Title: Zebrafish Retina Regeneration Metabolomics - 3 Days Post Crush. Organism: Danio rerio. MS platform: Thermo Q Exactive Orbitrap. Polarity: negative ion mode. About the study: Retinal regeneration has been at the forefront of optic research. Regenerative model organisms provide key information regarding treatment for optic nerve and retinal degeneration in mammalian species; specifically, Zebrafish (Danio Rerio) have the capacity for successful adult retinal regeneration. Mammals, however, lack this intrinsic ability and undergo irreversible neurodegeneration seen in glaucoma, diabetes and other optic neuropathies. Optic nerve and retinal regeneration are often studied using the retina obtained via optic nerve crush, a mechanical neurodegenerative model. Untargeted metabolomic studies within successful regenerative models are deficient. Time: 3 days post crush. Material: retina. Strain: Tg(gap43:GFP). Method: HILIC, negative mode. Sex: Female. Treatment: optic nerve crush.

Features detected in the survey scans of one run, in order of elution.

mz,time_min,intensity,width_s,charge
463.013,9.94,4.6e4,24,-
144.020,9.94,3.5e4,114,-
163.039,9.94,2.6e4,39,-
369.872,9.94,2.2e4,7,-
251.149,9.94,2.1e4,12,-
428.933,9.94,1.9e4,5,-
110.043,9.96,2.7e4,21,-
136.936,9.96,2.4e4,23,-
269.249,9.97,2.4e4,24,-
194.082,9.97,2.0e4,10,-
147.029,9.99,8.2e4,12,-
116.930,9.99,6.4e4,16,-
366.887,9.99,2.7e4,40,-
211.170,9.99,2.5e4,14,-
103.003,9.99,2.3e4,29,-
109.999,10.03,2.8e4,77,-
235.968,10.03,2.7e4,61,-
172.953,10.03,2.3e4,45,-
214.969,10.03,2.2e4,9,-
228.064,10.04,3.4e4,163,-
149.035,10.06,2.6e4,50,-
269.213,10.08,2.7e4,23,-
302.964,10.08,2.4e4,5,-
192.955,10.08,2.1e4,15,-
104.024,10.10,2.2e5,10,-
183.102,10.10,3.3e4,64,-
222.015,10.10,2.1e4,9,-
187.134,10.10,2.0e4,4,-
143.034,10.10,2.0e4,10,-
130.014,10.10,1.8e4,13,-
294.180,10.11,2.9e4,22,-
235.921,10.11,2.5e4,8,-
118.029,10.11,2.3e4,14,-
430.836,10.11,2.1e4,7,-
220.960,10.13,8.0e4,153,-
387.027,10.13,3.6e4,70,-
171.027,10.13,3.0e4,71,-
92.032,10.13,1.9e4,9,-
288.899,10.15,1.5e5,330,-
448.901,10.15,6.8e4,102,-
447.903,10.15,5.9e4,111,-
481.984,10.15,3.1e4,70,-
216.013,10.15,2.9e4,6,-
208.098,10.15,2.5e4,15,-
96.975,10.17,2.5e4,48,-
213.926,10.17,1.8e4,6,-
128.004,10.18,3.2e4,130,-
176.970,10.18,2.8e4,67,-
248.151,10.18,2.6e4,29,-
158.072,10.18,2.3e4,6,-
417.323,10.18,2.3e4,13,-
312.850,10.18,2.2e4,10,-
295.921,10.18,2.1e4,7,-
529.907,10.20,2.6e4,26,-
147.056,10.20,1.9e4,9,-
147.029,10.22,8.2e4,28,-
400.978,10.22,3.7e4,87,-
144.074,10.22,2.3e4,38,-
183.934,10.22,2.3e4,35,-
88.987,10.22,2.0e4,16,-
180.956,10.22,1.9e4,7,-
221.958,10.24,1.3e5,125,-
125.035,10.24,5.1e4,83,-
190.986,10.24,3.4e4,103,-
247.171,10.24,2.6e4,18,-
272.944,10.24,2.4e4,20,-
210.939,10.24,2.4e4,26,-
163.025,10.24,2.3e4,9,-
221.082,10.24,2.3e4,13,-
177.968,10.25,9.4e4,131,-
112.039,10.25,5.3e4,335,-
133.040,10.25,4.7e4,129,-
69.008,10.25,4.4e4,214,-
136.015,10.25,2.8e4,47,-
369.872,10.25,2.1e4,9,-
104.024,10.27,2.5e5,12,-
238.969,10.27,2.1e5,189,-
159.893,10.27,4.0e4,111,-
449.899,10.27,2.9e4,41,-
176.950,10.27,2.7e4,31,-
271.991,10.27,2.4e4,5,-
225.062,10.29,2.9e4,10,-
289.909,10.29,2.7e4,24,-
78.918,10.29,2.1e4,32,-
260.976,10.30,3.2e4,54,-
207.952,10.30,3.0e4,6,-
74.032,10.30,1.9e4,29,-
88.003,10.30,1.9e4,4,-
399.981,10.32,5.0e4,102,-
254.962,10.34,1.2e5,47,-
222.956,10.34,3.2e4,107,-
336.911,10.34,2.3e4,9,-
80.916,10.34,2.2e4,14,-
453.904,10.36,3.5e4,85,-
234.971,10.36,2.2e4,9,-
412.897,10.36,2.1e4,5,-
271.999,10.36,2.0e4,9,-
108.019,10.37,9.7e4,268,-
92.024,10.37,3.9e4,227,-
113.035,10.37,2.3e4,26,-
134.024,10.37,2.2e4,48,-
251.149,10.37,2.1e4,17,-
204.904,10.37,1.8e4,9,-
205.160,10.39,3.1e4,57,-
110.043,10.39,2.8e4,19,-
417.323,10.39,2.8e4,25,-
211.170,10.39,2.2e4,10,-
316.979,10.41,2.2e5,142,-
127.996,10.41,2.4e4,7,-
161.893,10.41,2.3e4,8,-
149.071,10.41,1.8e4,14,-
168.043,10.43,2.5e5,199,-
398.983,10.43,7.9e4,77,-
139.014,10.43,2.6e4,13,-
105.045,10.44,4.2e4,175,-
131.035,10.44,3.1e4,79,-
143.034,10.44,2.5e4,12,-
147.056,10.44,2.1e4,14,-
435.948,10.46,9.7e4,126,-
236.980,10.46,5.5e4,104,-
372.898,10.46,3.4e4,129,-
269.249,10.46,2.9e4,35,-
216.013,10.46,2.6e4,60,-
430.836,10.46,2.6e4,17,-
221.082,10.46,2.2e4,7,-
146.035,10.48,4.2e4,201,-
315.849,10.48,3.4e4,28,-
217.008,10.48,2.5e4,5,-
234.982,10.48,2.5e4,105,-
74.032,10.48,2.0e4,6,-
334.939,10.48,1.9e4,7,-
232.976,10.50,1.5e5,130,-
144.056,10.50,6.9e4,216,-
93.008,10.50,6.1e4,237,-
274.892,10.50,3.9e4,204,-
318.981,10.50,3.6e4,142,-
317.942,10.50,3.0e4,29,-
163.076,10.50,2.2e4,10,-
192.955,10.50,2.1e4,18,-
118.029,10.50,2.1e4,13,-
140.025,10.51,4.9e4,282,-
145.051,10.51,2.9e4,84,-
446.906,10.51,2.9e4,38,-
217.008,10.51,2.5e4,5,-
248.955,10.51,2.5e4,23,-
123.044,10.51,2.5e4,13,-
302.964,10.51,2.3e4,13,-
272.941,10.51,2.2e4,8,-
135.019,10.53,4.8e4,73,-
164.046,10.53,3.2e4,38,-
236.999,10.53,2.1e4,13,-
174.954,10.55,2.4e5,79,-
83.024,10.55,1.2e5,292,-
237.972,10.55,6.7e4,163,-
128.017,10.55,2.2e4,18,-
209.004,10.57,3.8e4,143,-
168.986,10.57,2.5e4,21,-
490.874,10.57,2.0e4,10,-
254.962,10.58,1.1e5,14,-
318.975,10.58,9.3e4,135,-
116.931,10.58,2.7e4,7,-
88.039,10.58,2.7e4,16,-
324.084,10.60,4.5e4,80,-
317.983,10.60,3.0e4,36,-
187.134,10.60,2.3e4,14,-
126.019,10.62,3.5e4,63,-
163.039,10.62,3.1e4,55,-
366.994,10.62,2.1e4,13,-
175.962,10.62,2.0e4,8,-
254.962,10.64,1.1e5,5,-
303.962,10.64,3.9e4,136,-
312.850,10.64,2.5e4,14,-
139.022,10.64,2.1e4,9,-
211.170,10.65,2.6e4,10,-
179.997,10.65,2.5e4,24,-
218.852,10.65,2.2e4,10,-
130.040,10.67,1.3e5,259,-
178.062,10.67,1.1e5,262,-
314.932,10.67,5.5e4,26,-
135.056,10.67,4.1e4,179,-
161.045,10.67,2.5e4,20,-
103.003,10.67,2.4e4,7,-
336.911,10.67,2.4e4,14,-
162.030,10.67,2.2e4,16,-
141.034,10.67,2.0e4,14,-
134.035,10.69,7.8e4,245,-
289.909,10.69,2.3e4,5,-
124.003,10.71,4.1e4,7,-
217.008,10.71,3.3e4,9,-
192.958,10.71,2.7e4,20,-
143.035,10.71,2.2e4,35,-
139.014,10.71,2.1e4,15,-
115.029,10.71,2.0e4,19,-
139.003,10.71,1.8e4,9,-
116.024,10.72,6.8e4,253,-
510.936,10.72,3.2e4,31,-
124.039,10.72,3.2e4,194,-
127.996,10.72,2.6e4,22,-
412.951,10.72,2.3e4,8,-
254.949,10.72,2.2e4,5,-
276.941,10.72,1.9e4,13,-
147.029,10.74,7.5e4,20,-
123.055,10.74,6.3e4,267,-
177.903,10.74,3.5e4,122,-
183.934,10.74,2.1e4,9,-
166.993,10.74,1.9e4,5,-
217.008,10.76,3.2e4,8,-
146.053,10.76,2.9e4,8,-
221.182,10.76,2.8e4,6,-
247.171,10.76,2.5e4,22,-
173.004,10.76,1.8e4,7,-
168.986,10.78,3.2e4,43,-
68.013,10.79,1.1e5,255,-
157.051,10.79,3.4e4,129,-
149.035,10.79,2.5e4,38,-
248.151,10.79,2.3e4,21,-
203.092,10.79,2.0e4,7,-
138.030,10.81,2.6e4,7,-
449.899,10.81,2.3e4,21,-
157.976,10.81,2.2e4,8,-
174.992,10.83,4.1e4,46,-
119.032,10.83,3.5e4,362,-
154.998,10.83,3.0e4,6,-
116.021,10.83,1.9e4,5,-
122.043,10.85,2.6e4,87,-
78.918,10.85,2.2e4,17,-
254.962,10.86,1.1e5,15,-
216.999,10.86,3.7e4,17,-
224.023,10.86,3.1e4,103,-
115.014,10.86,2.7e4,8,-
94.029,10.86,2.5e4,21,-
158.892,10.86,2.5e4,23,-
219.978,10.86,2.5e4,24,-
136.015,10.86,2.2e4,12,-
172.953,10.86,2.1e4,13,-
207.952,10.86,2.1e4,8,-
110.043,10.86,2.0e4,5,-
148.051,10.88,6.1e4,205,-
117.045,10.88,3.4e4,126,-
141.021,10.88,2.8e4,15,-
157.970,10.88,2.5e4,31,-
134.046,10.88,2.2e4,18,-
316.848,10.88,2.1e4,18,-
104.024,10.90,2.4e5,36,-
94.004,10.90,7.6e4,256,-
124.003,10.90,3.9e4,12,-
157.061,10.90,3.6e4,216,-
176.950,10.90,2.5e4,17,-
128.017,10.90,2.0e4,13,-
132.056,10.92,4.5e4,266,-
390.915,10.92,3.9e4,50,-
159.067,10.92,2.8e4,51,-
151.051,10.92,2.4e4,67,-
92.032,10.92,2.1e4,13,-
158.072,10.92,2.1e4,10,-
260.976,10.92,2.0e4,7,-
161.893,10.93,2.5e4,34,-
474.969,10.93,2.5e4,30,-
472.918,10.93,1.9e4,8,-
268.943,10.95,4.4e4,168,-
139.051,10.95,3.9e4,187,-
116.931,10.95,3.1e4,14,-
172.961,10.95,1.9e4,8,-
99.925,10.97,8.6e4,62,-
330.948,10.97,2.7e4,36,-
314.932,10.99,3.5e4,5,-
317.942,10.99,2.5e4,38,-
163.025,10.99,2.1e4,14,-
168.030,11.00,3.2e4,37,-
139.003,11.00,2.9e4,12,-
480.986,11.00,2.4e4,24,-
370.903,11.02,7.9e4,91,-
229.930,11.02,3.3e4,41,-
412.897,11.02,3.1e4,39,-
269.213,11.02,2.5e4,6,-
281.249,11.02,2.2e4,6,-
101.980,11.04,1.2e5,84,-
124.003,11.04,3.5e4,20,-
330.894,11.04,2.7e4,34,-
408.871,11.04,2.4e4,16,-
236.999,11.04,2.4e4,22,-
418.968,11.04,2.4e4,14,-
194.082,11.06,2.6e4,8,-
74.032,11.06,2.5e4,6,-
146.053,11.09,2.7e4,14,-
164.046,11.09,2.4e4,28,-
468.838,11.09,2.0e4,13,-
98.043,11.11,2.9e4,67,-
161.045,11.11,2.0e4,8,-
166.050,11.12,2.6e4,93,-
295.921,11.12,2.2e4,18,-
143.034,11.12,2.1e4,10,-
141.019,11.14,9.6e4,10,-
131.035,11.14,3.1e4,15,-
490.874,11.14,2.7e4,28,-
144.020,11.14,2.5e4,4,-
373.898,11.14,2.1e4,15,-
99.925,11.16,1.2e5,12,-
211.919,11.16,5.3e4,219,-
353.944,11.18,1.6e5,175,-
156.894,11.18,2.3e4,13,-
233.867,11.18,2.2e4,8,-
336.911,11.19,3.3e4,42,-
152.043,11.19,2.0e4,8,-
113.035,11.21,2.6e4,29,-
248.955,11.21,1.9e4,9,-
527.448,11.23,5.7e4,8,-
336.952,11.23,2.6e4,20,-
123.044,11.23,2.4e4,6,-
99.925,11.25,1.4e5,7,-
332.851,11.25,3.0e4,23,-
211.170,11.25,2.2e4,18,-
371.900,11.26,1.1e5,36,-
351.861,11.28,1.0e5,37,-
414.888,11.28,6.8e4,44,-
526.803,11.28,2.9e4,18,-
474.855,11.30,6.2e4,46,-
270.899,11.30,2.2e4,9,-
448.826,11.32,4.3e4,35,-
275.881,11.32,3.4e4,35,-
430.870,11.32,3.3e4,103,-
428.785,11.32,3.3e4,19,-
201.113,11.32,2.5e4,9,-
446.849,11.33,4.5e4,28,-
426.844,11.33,3.5e4,29,-
176.895,11.33,3.5e4,27,-
334.874,11.33,3.2e4,24,-
163.039,11.33,2.6e4,16,-
449.824,11.33,2.5e4,20,-
586.770,11.33,2.4e4,20,-
366.887,11.35,3.8e4,54,-
368.872,11.37,1.8e5,38,1
428.839,11.37,7.6e4,28,1
427.842,11.37,6.6e4,27,-
143.034,11.37,2.6e4,14,-
410.828,11.37,2.3e4,12,-
210.939,11.37,2.2e4,8,-
352.858,11.39,1.0e5,36,1
232.869,11.39,2.7e4,40,-
247.171,11.39,2.6e4,17,-
136.015,11.39,2.5e4,19,-
78.958,11.39,1.9e4,8,-
291.894,11.40,7.9e4,49,-
426.789,11.40,4.7e4,26,-
158.090,11.40,3.1e4,163,-
349.864,11.42,1.3e5,34,-
314.983,11.42,3.7e4,42,-
254.961,11.44,2.5e5,83,-
430.836,11.44,1.0e5,35,-
632.774,11.44,3.1e4,16,-
274.888,11.44,3.0e4,36,-
367.821,11.44,2.9e4,12,-
233.867,11.44,2.4e4,18,-
371.869,11.46,2.1e5,35,-
293.933,11.46,2.8e4,25,-
196.904,11.47,1.2e5,32,-
146.053,11.47,2.9e4,13,-
632.828,11.47,2.7e4,20,-
367.875,11.47,2.5e4,10,-
320.839,11.49,6.4e4,29,-
366.822,11.49,4.5e4,36,-
534.822,11.49,4.2e4,31,-
158.942,11.49,3.6e4,10,-
373.866,11.49,3.3e4,29,-
252.884,11.49,3.1e4,16,-
187.134,11.49,2.5e4,10,-
196.902,11.51,2.0e5,30,-
274.881,11.51,1.7e5,39,-
238.836,11.51,1.5e5,29,-
470.829,11.51,1.2e5,35,-
494.829,11.51,1.1e5,35,-
147.029,11.51,4.5e4,5,-
141.019,11.51,4.0e4,14,-
310.912,11.51,2.6e4,12,-
225.062,11.51,2.6e4,6,-
370.924,11.53,2.3e5,49,-
448.847,11.53,8.2e4,23,-
332.885,11.53,8.1e4,47,-
508.814,11.53,4.7e4,31,-
300.913,11.53,4.1e4,26,-
254.882,11.53,3.2e4,24,-
360.880,11.53,3.0e4,8,-
172.105,11.53,2.6e4,26,-
434.807,11.53,2.4e4,15,-
372.866,11.54,1.6e5,29,-
572.807,11.54,1.2e5,28,-
452.818,11.54,5.0e4,28,-
376.892,11.54,4.9e4,35,-
574.804,11.54,4.3e4,24,-
239.836,11.54,3.7e4,23,-
201.113,11.54,2.6e4,10,-
255.961,11.54,2.5e4,16,-
314.874,11.56,4.0e4,45,-
432.833,11.56,3.6e4,13,-
412.825,11.56,3.6e4,24,-
197.903,11.56,3.4e4,38,-
431.836,11.56,3.3e4,27,-
496.826,11.56,3.0e4,14,-
179.997,11.56,2.4e4,9,-
163.076,11.56,2.3e4,6,-
